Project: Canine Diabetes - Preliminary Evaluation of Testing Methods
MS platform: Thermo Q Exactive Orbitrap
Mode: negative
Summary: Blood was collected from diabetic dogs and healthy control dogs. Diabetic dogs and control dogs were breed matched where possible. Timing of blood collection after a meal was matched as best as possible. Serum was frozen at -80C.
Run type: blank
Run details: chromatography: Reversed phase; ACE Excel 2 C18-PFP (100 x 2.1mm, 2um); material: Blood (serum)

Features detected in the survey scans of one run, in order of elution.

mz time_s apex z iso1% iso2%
189.0780 990 1.3e5 - - -
202.0732 990 1.2e5 - - -
161.0831 990 1.2e5 - - -
160.0516 990 1.1e5 - - -
169.0519 990 1.1e5 - - -
225.0889 990 1.0e5 - - -
135.0676 990 1.0e5 - - -
170.0471 990 1.0e5 - - -
210.0784 990 9.8e4 - - -
174.0784 990 9.4e4 - - -
146.0549 990 8.4e4 - - -
146.0361 990 8.2e4 - - -
213.0891 990 8.1e4 - - -
196.0626 990 8.0e4 - - -
165.0780 990 7.9e4 - - -
183.0674 990 7.9e4 - - -
196.9717 990 7.7e4 - - -
200.0939 990 7.5e4 - - -
185.0830 990 7.3e4 - - -
112.0516 990 7.2e4 - - -
214.0734 990 7.1e4 - - -
147.0311 990 7.1e4 - - -
156.0566 990 6.6e4 - - -
135.0565 990 6.3e4 - - -
211.0736 990 6.1e4 - - -
110.0439 990 5.8e4 - - -
151.0624 990 5.8e4 - - -
223.0736 990 5.7e4 - - -
212.0942 990 5.7e4 - - -
201.0780 990 5.6e4 - - -
115.0303 990 5.5e4 - - -
152.0464 990 5.4e4 - - -
237.0891 990 5.3e4 - - -
137.0354 990 4.9e4 - - -
193.0727 990 4.8e4 - - -
275.0110 990 4.8e4 - - -
108.0394 990 4.7e4 - - -
178.0620 990 4.6e4 - - -
154.0621 990 4.6e4 - - -
128.0253 990 4.6e4 - - -
174.0671 990 4.4e4 - - -
119.0611 990 4.3e4 - - -
191.0937 990 4.2e4 - - -
188.0940 990 4.2e4 - - -
117.0458 990 4.2e4 - - -
205.0731 990 4.1e4 - - -
227.1049 990 4.1e4 - - -
164.0827 990 3.9e4 - - -
122.0722 990 3.9e4 - - -
162.0781 990 3.9e4 - - -
196.0724 990 3.8e4 - - -
164.0659 990 3.8e4 - - -
207.9345 990 3.7e4 - - -
241.0842 990 3.6e4 - - -
123.0394 990 3.6e4 - - -
114.0098 990 3.6e4 - - -
201.0891 990 3.5e4 - - -
197.0579 990 3.5e4 - - -
189.0416 990 3.4e4 - - -
252.1002 990 3.4e4 - - -
239.1049 990 3.3e4 - - -
135.0392 990 3.2e4 - - -
230.1043 990 3.1e4 - - -
212.0575 990 3.1e4 - - -
84.0279 991 6.2e4 - - -
106.0698 991 3.3e4 - - -
116.7980 991 3.6e4 - - -
229.0841 991 3.8e4 - - -
81.0453 993 3.6e4 - - -
994.5080 993 3.4e4 - - -
200.8588 993 3.6e4 - - -
99.9253 994 2.3e5 - - -
90.0093 994 3.0e5 - - -
99.0198 994 3.8e4 - - -
101.9411 994 3.2e4 - - -
114.0195 994 3.7e4 - - -
99.9253 994 2.3e5 - - -
90.0093 995 2.9e5 - - -
923.5820 997 9.5e4 - - -
134.0724 997 9.1e4 - - -
135.0677 997 5.2e4 - - -
187.0624 997 4.9e4 - - -
169.0519 997 4.5e4 - - -
108.0566 997 3.4e4 - - -
165.0780 997 3.2e4 - - -
112.9987 998 9.4e4 - - -
177.0781 998 5.6e4 - - -
161.0831 998 4.7e4 - - -
133.0407 998 4.4e4 - - -
170.0472 998 3.9e4 - - -
146.0722 998 3.8e4 - - -
117.0288 998 3.8e4 - - -
116.7959 998 3.3e4 - - -
213.0893 998 4.3e4 - - -
165.0780 998 3.5e4 - - -
123.0199 998 3.2e4 - - -
98.9388 999 1.7e5 - - -
912.5495 999 3.2e4 - - -
116.8948 999 1.5e5 - - -
117.0604 999 3.3e4 - - -
